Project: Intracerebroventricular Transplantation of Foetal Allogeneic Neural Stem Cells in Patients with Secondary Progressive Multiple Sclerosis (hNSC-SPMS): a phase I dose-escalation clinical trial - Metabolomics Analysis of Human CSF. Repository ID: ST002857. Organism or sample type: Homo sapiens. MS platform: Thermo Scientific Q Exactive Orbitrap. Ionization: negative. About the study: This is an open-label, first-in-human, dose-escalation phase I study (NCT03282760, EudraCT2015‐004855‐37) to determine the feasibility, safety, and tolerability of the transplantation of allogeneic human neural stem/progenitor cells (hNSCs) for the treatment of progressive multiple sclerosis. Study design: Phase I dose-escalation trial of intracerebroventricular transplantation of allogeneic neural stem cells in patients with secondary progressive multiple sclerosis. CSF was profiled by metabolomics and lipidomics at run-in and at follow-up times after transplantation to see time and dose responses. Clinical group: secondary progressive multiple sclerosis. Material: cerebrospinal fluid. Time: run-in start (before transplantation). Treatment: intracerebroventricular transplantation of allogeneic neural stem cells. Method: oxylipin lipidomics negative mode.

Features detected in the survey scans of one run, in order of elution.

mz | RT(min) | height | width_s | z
226.098 | 6.32 | 2.2e4 | 14 | -
160.062 | 6.33 | 2.2e4 | 4 | -
258.125 | 6.33 | 2.2e4 | 9 | -
673.099 | 6.33 | 2.1e4 | 3 | -
224.129 | 6.34 | 2.9e4 | 26 | -
233.129 | 6.34 | 2.5e4 | 17 | -
267.135 | 6.34 | 2.0e4 | 4 | -
127.039 | 6.34 | 2.6e4 | 26 | -
224.093 | 6.34 | 2.5e4 | 25 | -
287.152 | 6.34 | 2.2e4 | 5 | -
252.135 | 6.34 | 2.2e4 | 5 | -
186.030 | 6.34 | 2.2e4 | 5 | -
120.008 | 6.35 | 2.1e4 | 8 | -
141.055 | 6.35 | 2.1e4 | 3 | -
184.087 | 6.36 | 2.6e4 | 30 | -
209.083 | 6.36 | 2.3e4 | 16 | -
198.042 | 6.37 | 2.8e4 | 32 | -
196.072 | 6.37 | 2.6e4 | 44 | -
272.151 | 6.37 | 2.6e4 | 9 | -
214.062 | 6.37 | 2.2e4 | 8 | -
223.073 | 6.37 | 2.1e4 | 5 | -
228.078 | 6.37 | 2.6e4 | 9 | -
192.085 | 6.37 | 2.3e4 | 7 | -
226.119 | 6.37 | 2.1e4 | 4 | -
112.075 | 6.37 | 2.0e4 | 5 | -
141.030 | 6.38 | 2.4e4 | 5 | -
213.124 | 6.39 | 2.2e4 | 17 | -
108.008 | 6.39 | 2.2e4 | 7 | -
161.054 | 6.39 | 2.1e4 | 4 | -
222.078 | 6.40 | 2.5e4 | 7 | -
189.041 | 6.40 | 2.2e4 | 5 | -
176.071 | 6.41 | 2.8e4 | 36 | -
231.114 | 6.41 | 2.6e4 | 11 | -
189.085 | 6.41 | 2.2e4 | 5 | -
153.030 | 6.41 | 2.2e4 | 3 | -
223.376 | 6.43 | 2.6e4 | 2 | -
148.059 | 6.43 | 2.4e4 | 4 | -
263.140 | 6.45 | 2.0e4 | 5 | -
248.104 | 6.45 | 2.5e4 | 20 | -
126.019 | 6.45 | 2.4e4 | 7 | -
186.041 | 6.47 | 2.8e4 | 12 | -
174.041 | 6.47 | 2.3e4 | 10 | -
205.061 | 6.47 | 2.3e4 | 57 | -
228.078 | 6.47 | 2.2e4 | 16 | -
172.038 | 6.47 | 2.5e4 | 5 | -
168.019 | 6.47 | 2.3e4 | 16 | -
119.043 | 6.47 | 2.3e4 | 9 | -
239.103 | 6.47 | 2.2e4 | 3 | -
258.136 | 6.47 | 2.2e4 | 4 | -
262.120 | 6.48 | 2.2e4 | 6 | -
224.104 | 6.49 | 2.3e4 | 6 | -
191.057 | 6.50 | 2.6e4 | 14 | -
161.054 | 6.50 | 2.5e4 | 4 | -
214.109 | 6.50 | 2.3e4 | 5 | -
189.041 | 6.50 | 2.1e4 | 5 | -
252.135 | 6.50 | 2.0e4 | 4 | -
202.073 | 6.51 | 2.2e4 | 10 | -
193.081 | 6.51 | 2.0e4 | 4 | -
215.082 | 6.52 | 2.2e4 | 9 | -
128.012 | 6.52 | 2.2e4 | 4 | -
114.008 | 6.53 | 2.8e4 | 62 | -
160.062 | 6.53 | 2.3e4 | 13 | -
171.043 | 6.54 | 2.5e4 | 16 | -
134.011 | 6.55 | 2.7e4 | 23 | -
117.008 | 6.55 | 2.1e4 | 4 | -
193.072 | 6.56 | 2.0e4 | 2 | -
196.051 | 6.57 | 2.4e4 | 20 | -
120.008 | 6.58 | 2.3e4 | 9 | -
447.082 | 6.58 | 2.1e4 | 5 | -
215.009 | 6.59 | 2.3e4 | 2 | -
186.030 | 6.59 | 2.2e4 | 4 | -
213.124 | 6.59 | 2.2e4 | 5 | -
119.043 | 6.60 | 2.6e4 | 16 | -
208.097 | 6.60 | 2.6e4 | 45 | -
142.015 | 6.60 | 2.0e4 | 6 | -
215.057 | 6.60 | 2.3e4 | 23 | -
224.031 | 6.61 | 7.3e4 | 3 | -
224.104 | 6.61 | 2.7e4 | 6 | -
511.234 | 6.61 | 2.5e4 | 9 | -
266.151 | 6.61 | 2.4e4 | 3 | -
242.055 | 6.61 | 2.1e4 | 5 | -
128.012 | 6.61 | 2.0e4 | 5 | -
141.055 | 6.61 | 2.2e4 | 3 | -
248.104 | 6.62 | 2.3e4 | 2 | -
242.093 | 6.62 | 2.3e4 | 14 | -
122.011 | 6.64 | 2.4e4 | 27 | -
235.145 | 6.64 | 2.3e4 | 4 | -
278.151 | 6.64 | 2.3e4 | 4 | -
214.109 | 6.66 | 2.5e4 | 23 | -
201.103 | 6.66 | 2.0e4 | 6 | -
202.108 | 6.67 | 2.5e4 | 44 | -
209.083 | 6.67 | 2.0e4 | 5 | -
159.040 | 6.68 | 2.6e4 | 9 | -
225.088 | 6.69 | 2.3e4 | 17 | -
145.059 | 6.71 | 2.5e4 | 12 | -
141.030 | 6.71 | 2.2e4 | 4 | -
114.074 | 6.71 | 2.1e4 | 5 | -
160.070 | 6.71 | 2.5e4 | 36 | -
233.129 | 6.71 | 2.2e4 | 3 | -
193.051 | 6.71 | 2.1e4 | 4 | -
248.104 | 6.72 | 2.6e4 | 3 | -
189.041 | 6.72 | 2.4e4 | 5 | -
186.041 | 6.73 | 2.2e4 | 2 | -
497.093 | 6.73 | 2.2e4 | 6 | -
120.008 | 6.73 | 2.1e4 | 6 | -
233.093 | 6.74 | 2.3e4 | 11 | -
132.032 | 6.74 | 2.2e4 | 7 | -
262.120 | 6.74 | 2.1e4 | 4 | -
136.076 | 6.74 | 2.1e4 | 4 | -
193.073 | 6.74 | 2.0e4 | 8 | -
202.073 | 6.75 | 2.3e4 | 10 | -
218.105 | 6.75 | 2.1e4 | 11 | -
166.069 | 6.76 | 2.3e4 | 3 | -
108.008 | 6.76 | 2.3e4 | 16 | -
159.041 | 6.77 | 2.6e4 | 4 | -
263.140 | 6.77 | 2.4e4 | 9 | -
214.062 | 6.77 | 2.3e4 | 20 | -
270.154 | 6.77 | 2.0e4 | 5 | -
189.085 | 6.78 | 2.1e4 | 9 | -
225.160 | 6.79 | 2.2e4 | 13 | -
411.158 | 6.79 | 2.2e4 | 5 | -
224.093 | 6.80 | 2.4e4 | 10 | -
126.019 | 6.80 | 2.2e4 | 5 | -
196.051 | 6.81 | 2.5e4 | 12 | -
148.059 | 6.81 | 2.5e4 | 4 | -
226.098 | 6.81 | 2.5e4 | 25 | -
258.125 | 6.81 | 2.2e4 | 5 | -
161.054 | 6.81 | 2.2e4 | 6 | -
222.078 | 6.82 | 2.4e4 | 22 | -
168.019 | 6.82 | 2.2e4 | 3 | -
255.125 | 6.82 | 2.1e4 | 4 | -
215.057 | 6.83 | 2.3e4 | 5 | -
278.151 | 6.84 | 2.5e4 | 10 | -
186.041 | 6.84 | 2.3e4 | 3 | -
256.130 | 6.84 | 2.6e4 | 8 | -
220.072 | 6.84 | 2.5e4 | 26 | -
128.012 | 6.84 | 2.1e4 | 4 | -
209.083 | 6.85 | 2.4e4 | 9 | -
202.108 | 6.85 | 2.3e4 | 4 | -
193.073 | 6.86 | 2.5e4 | 3 | -
174.041 | 6.88 | 2.9e4 | 20 | -
215.009 | 6.89 | 2.5e4 | 8 | -
191.101 | 6.89 | 2.2e4 | 5 | -
258.125 | 6.89 | 2.0e4 | 2 | -
511.234 | 6.90 | 2.5e4 | 13 | -
340.203 | 6.90 | 2.3e4 | 8 | -
223.073 | 6.90 | 2.1e4 | 6 | -
266.151 | 6.91 | 2.3e4 | 6 | -
202.108 | 6.92 | 2.3e4 | 2 | -
209.083 | 6.92 | 2.3e4 | 4 | -
258.136 | 6.93 | 2.4e4 | 9 | -
252.135 | 6.93 | 2.1e4 | 4 | -
267.135 | 6.94 | 2.2e4 | 4 | -
201.103 | 6.94 | 2.2e4 | 8 | -
511.117 | 6.97 | 2.2e4 | 4 | -
222.078 | 6.97 | 2.9e4 | 4 | -
146.046 | 6.97 | 2.2e4 | 5 | -
